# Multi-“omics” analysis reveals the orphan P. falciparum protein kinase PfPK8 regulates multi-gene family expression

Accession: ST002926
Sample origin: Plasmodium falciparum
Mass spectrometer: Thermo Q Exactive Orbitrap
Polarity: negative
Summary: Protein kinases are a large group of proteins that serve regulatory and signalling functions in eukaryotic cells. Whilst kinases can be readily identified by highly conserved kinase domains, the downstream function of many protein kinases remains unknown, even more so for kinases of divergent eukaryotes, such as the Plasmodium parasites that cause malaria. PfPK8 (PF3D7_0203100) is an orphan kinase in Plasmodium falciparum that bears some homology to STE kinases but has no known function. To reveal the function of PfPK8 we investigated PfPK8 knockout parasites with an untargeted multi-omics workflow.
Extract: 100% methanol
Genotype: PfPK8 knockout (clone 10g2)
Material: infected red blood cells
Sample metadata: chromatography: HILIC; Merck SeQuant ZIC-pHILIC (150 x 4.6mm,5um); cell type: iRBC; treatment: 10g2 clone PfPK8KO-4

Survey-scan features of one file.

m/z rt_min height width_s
112.994 27.08 1.4e5 5
505.730 27.08 6.1e4 6
605.687 27.09 6.2e4 10
116.969 27.13 2.3e5 8
160.964 27.13 1.2e5 11
236.887 27.13 5.1e4 10
537.732 27.13 4.7e4 18
116.953 27.18 1.2e5 4
112.978 27.20 1.3e5 11
112.994 27.20 1.3e5 9
112.999 27.31 5.3e4 11
480.737 27.33 5.8e4 12
342.825 27.40 1.0e5 19
398.792 27.40 5.1e4 15
260.880 27.42 1.3e5 30
326.851 27.44 6.8e4 30
90.971 27.48 8.1e4 24
112.975 27.56 7.0e4 20
278.878 27.56 4.9e4 30
204.913 27.58 2.5e5 33
112.979 27.58 1.2e5 25
238.888 27.58 5.5e4 31
90.971 27.64 8.9e4 12
262.904 27.64 4.8e4 26
244.906 27.67 9.0e4 27
156.943 27.71 5.6e4 18
140.978 27.73 6.2e4 27
310.878 27.73 4.7e4 24
184.968 27.79 8.3e4 28
188.939 27.79 8.3e4 25
140.966 27.79 5.4e4 25
228.932 27.79 5.1e4 19
222.913 27.79 4.8e4 26
112.974 27.81 8.7e4 5
122.968 27.81 7.1e4 42
112.992 27.82 1.2e5 15
98.967 27.84 7.3e4 11
236.106 27.88 2.2e5 11
216.981 27.88 1.5e5 14
164.021 27.88 8.1e4 11
